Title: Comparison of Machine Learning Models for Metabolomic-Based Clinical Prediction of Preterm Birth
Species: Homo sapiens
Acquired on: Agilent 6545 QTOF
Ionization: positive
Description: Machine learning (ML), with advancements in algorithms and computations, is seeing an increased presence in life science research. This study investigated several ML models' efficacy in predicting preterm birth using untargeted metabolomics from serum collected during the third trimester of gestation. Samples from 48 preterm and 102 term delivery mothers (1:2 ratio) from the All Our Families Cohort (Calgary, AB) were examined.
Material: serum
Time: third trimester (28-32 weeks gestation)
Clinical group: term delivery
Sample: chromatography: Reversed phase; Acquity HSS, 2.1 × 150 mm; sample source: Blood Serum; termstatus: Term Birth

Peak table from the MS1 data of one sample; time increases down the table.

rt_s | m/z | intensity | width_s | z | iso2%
237 | 170.081 | 2.4e3 | 4 | - | -
237 | 124.075 | 1.8e3 | 4 | - | -
237 | 121.534 | 1.3e3 | 4 | - | -
238 | 207.071 | 1.0e3 | 3 | - | -
238 | 256.116 | 9.9e2 | 5 | - | -
238 | 291.167 | 6.7e3 | 3 | 1 | -
238 | 163.038 | 3.2e3 | 3 | 1 | -
238 | 211.057 | 1.6e3 | 5 | - | -
238 | 216.074 | 1.4e3 | 4 | - | -
238 | 345.177 | 1.3e3 | 4 | - | -
238 | 589.319 | 3.8e3 | 19 | 1 | -
238 | 218.138 | 2.0e3 | 7 | - | -
238 | 499.250 | 1.5e3 | 4 | 1 | -
238 | 269.185 | 1.1e3 | 3 | - | -
238 | 165.091 | 9.5e2 | 8 | - | -
239 | 144.081 | 6.4e3 | 4 | 1 | -
239 | 183.062 | 3.3e3 | 4 | - | -
239 | 388.219 | 3.0e3 | 3 | - | -
239 | 654.347 | 2.3e3 | 16 | 1 | -
239 | 360.195 | 1.4e3 | 4 | - | -
239 | 427.230 | 9.5e2 | 6 | - | -
240 | 764.430 | 2.8e3 | 5 | - | -
240 | 189.013 | 2.5e3 | 3 | - | -
240 | 158.047 | 1.6e3 | 3 | - | -
240 | 137.534 | 1.2e3 | 3 | - | -
240 | 284.139 | 9.3e2 | 5 | - | -
240 | 151.073 | 1.7e3 | 4 | - | -
240 | 557.293 | 9.7e2 | 20 | - | -
240 | 179.067 | 3.8e3 | 4 | - | -
240 | 495.146 | 2.4e3 | 4 | 1 | -
241 | 95.086 | 1.4e3 | 9 | - | -
241 | 97.065 | 1.2e3 | 9 | - | -
241 | 277.117 | 9.4e2 | 3 | - | -
241 | 290.158 | 1.5e3 | 4 | - | -
241 | 305.148 | 1.4e3 | 4 | - | -
241 | 297.129 | 1.3e3 | 9 | - | -
241 | 385.143 | 1.2e3 | 3 | - | -
241 | 175.034 | 3.8e3 | 9 | - | -
241 | 255.120 | 3.5e3 | 10 | - | -
241 | 559.308 | 3.3e3 | 15 | - | -
241 | 358.206 | 2.8e3 | 3 | 1 | -
241 | 198.110 | 1.2e3 | 7 | - | -
242 | 253.104 | 2.6e3 | 4 | 1 | -
242 | 386.203 | 2.2e3 | 14 | - | -
242 | 728.382 | 2.2e3 | 5 | 1 | 14
242 | 223.153 | 1.9e3 | 5 | - | -
242 | 158.117 | 1.6e3 | 7 | - | -
242 | 226.106 | 1.3e3 | 8 | - | -
242 | 287.145 | 1.2e3 | 5 | - | -
242 | 667.377 | 2.2e3 | 8 | - | -
242 | 265.080 | 2.1e3 | 6 | - | -
242 | 612.334 | 1.5e3 | 15 | - | -
243 | 700.387 | 4.8e3 | 14 | 1 | 8
243 | 303.140 | 2.0e3 | 3 | 1 | -
243 | 128.070 | 1.0e3 | 4 | - | -
243 | 270.190 | 9.4e2 | 3 | - | -
243 | 218.076 | 3.3e3 | 3 | 1 | -
243 | 189.050 | 2.9e3 | 3 | - | -
243 | 243.098 | 1.3e3 | 3 | - | -
243 | 542.300 | 2.7e3 | 17 | 1 | -
243 | 616.368 | 2.5e3 | 13 | - | -
243 | 104.070 | 1.3e3 | 3 | - | -
243 | 190.084 | 9.9e2 | 4 | - | -
243 | 183.034 | 9.6e2 | 4 | - | -
244 | 463.289 | 2.3e3 | 3 | 1 | -
244 | 213.072 | 1.5e3 | 4 | - | -
244 | 284.184 | 1.1e3 | 3 | - | -
244 | 165.048 | 2.4e3 | 4 | 1 | -
244 | 155.106 | 1.6e3 | 4 | - | -
244 | 170.165 | 3.9e3 | 4 | 1 | -
245 | 100.075 | 3.8e3 | 10 | - | -
245 | 524.282 | 3.4e3 | 7 | 1 | 9
245 | 169.085 | 1.4e3 | 9 | - | -
245 | 211.057 | 3.8e3 | 3 | - | -
245 | 192.099 | 1.2e3 | 10 | - | -
245 | 433.202 | 1.9e3 | 3 | 1 | -
246 | 594.324 | 3.9e3 | 13 | 1 | -
246 | 377.140 | 1.2e3 | 4 | - | -
246 | 191.128 | 1.0e3 | 5 | - | -
246 | 219.098 | 1.0e3 | 3 | - | -
246 | 308.688 | 9.3e2 | 10 | - | -
246 | 640.359 | 3.7e3 | 11 | 1 | -
246 | 414.198 | 1.4e3 | 4 | 1 | -
246 | 361.181 | 1.2e3 | 4 | - | -
246 | 185.078 | 4.4e3 | 8 | - | -
246 | 441.245 | 2.6e3 | 7 | - | -
246 | 275.079 | 1.4e3 | 6 | - | -
246 | 127.039 | 9.7e2 | 4 | - | -
247 | 138.054 | 1.1e3 | 4 | - | -
247 | 314.216 | 1.1e3 | 4 | - | -
247 | 255.083 | 1.6e3 | 5 | - | -
247 | 211.143 | 2.0e3 | 4 | - | -
247 | 260.165 | 1.0e3 | 3 | - | -
248 | 203.138 | 2.6e3 | 3 | - | -
248 | 264.124 | 2.3e3 | 4 | - | -
248 | 398.203 | 1.1e3 | 11 | 1 | -
248 | 127.055 | 1.1e3 | 3 | - | -
248 | 95.049 | 2.6e3 | 4 | - | -
248 | 243.083 | 1.4e3 | 4 | - | -
248 | 202.083 | 1.9e3 | 3 | - | -
